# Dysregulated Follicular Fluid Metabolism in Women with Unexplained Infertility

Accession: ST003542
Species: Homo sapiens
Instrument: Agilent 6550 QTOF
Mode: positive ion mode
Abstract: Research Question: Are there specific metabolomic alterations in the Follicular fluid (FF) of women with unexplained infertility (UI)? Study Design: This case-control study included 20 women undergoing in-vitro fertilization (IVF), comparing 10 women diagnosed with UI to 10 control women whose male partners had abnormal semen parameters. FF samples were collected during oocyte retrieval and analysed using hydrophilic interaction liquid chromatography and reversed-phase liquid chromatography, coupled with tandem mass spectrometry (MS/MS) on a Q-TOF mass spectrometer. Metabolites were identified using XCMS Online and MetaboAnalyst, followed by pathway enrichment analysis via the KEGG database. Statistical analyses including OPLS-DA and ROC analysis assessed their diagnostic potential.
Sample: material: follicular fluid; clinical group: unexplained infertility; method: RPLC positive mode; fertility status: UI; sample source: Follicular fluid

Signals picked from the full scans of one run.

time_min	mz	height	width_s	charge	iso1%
22.38	166.048	5.9e2	19	-	-
22.38	249.108	4.3e2	19	-	-
22.38	198.120	3.4e2	12	-	-
22.38	138.020	3.3e2	12	-	-
22.43	126.054	1.0e3	149	-	-
22.43	136.038	6.6e2	38	-	-
22.43	241.046	5.9e2	14	-	-
22.43	213.070	4.9e2	19	-	-
22.43	224.125	4.4e2	12	-	-
22.43	156.099	4.1e2	20	-	-
22.43	358.869	4.1e2	24	-	-
22.43	204.061	3.0e2	16	-	-
22.43	542.584	2.8e2	12	-	-
22.45	146.058	1.1e3	25	-	-
22.45	157.050	8.4e2	44	-	-
22.45	235.069	7.3e2	34	-	-
22.45	199.090	6.6e2	29	-	-
22.45	242.868	5.5e2	58	-	-
22.45	482.630	3.9e2	21	-	-
22.45	293.239	3.4e2	27	-	-
22.45	236.144	3.3e2	9	-	-
22.47	297.996	4.7e2	45	-	-
22.47	264.923	3.2e2	31	-	-
22.48	229.061	6.6e2	59	-	-
22.48	120.565	3.9e2	25	-	-
22.48	197.114	3.6e2	22	-	-
22.52	189.029	1.1e3	13	-	-
22.52	252.798	4.3e2	30	-	-
22.52	150.088	4.3e2	21	-	-
22.52	170.020	3.9e2	34	-	-
22.52	128.959	3.7e2	43	-	-
22.52	352.954	2.6e2	23	-	-
22.59	161.053	1.0e3	20	-	-
22.59	258.038	7.8e2	11	-	-
22.59	203.045	6.7e2	53	-	-
22.59	201.098	5.7e2	23	-	-
22.59	161.009	4.0e2	14	-	-
22.59	285.054	3.0e2	11	-	-
22.64	180.020	7.1e2	22	-	-
22.64	258.966	5.5e2	11	-	-
22.64	103.053	3.8e2	22	-	-
22.64	122.095	3.8e2	20	-	-
22.64	146.976	3.6e2	13	-	-
22.64	142.084	3.3e2	15	-	-
22.64	245.918	3.3e2	25	-	-
22.64	278.969	3.2e2	18	-	-
22.65	255.103	4.5e2	20	-	-
22.65	216.024	3.4e2	21	-	-
22.65	484.629	3.1e2	22	-	-
22.67	122.047	1.5e3	77	-	-
22.67	205.118	4.1e2	26	-	-
22.67	149.997	3.0e2	14	-	-
22.71	182.064	6.0e2	22	-	-
22.71	312.771	4.0e2	23	-	-
22.76	185.025	5.6e2	63	-	-
22.76	145.033	5.1e2	18	-	-
22.76	154.083	5.1e2	72	-	-
22.76	136.929	5.0e2	11	-	-
22.76	250.055	4.5e2	12	-	-
22.76	166.047	4.2e2	16	-	-
22.76	536.569	4.2e2	11	-	-
22.76	236.125	3.6e2	20	-	-
22.76	242.066	3.0e2	13	-	-
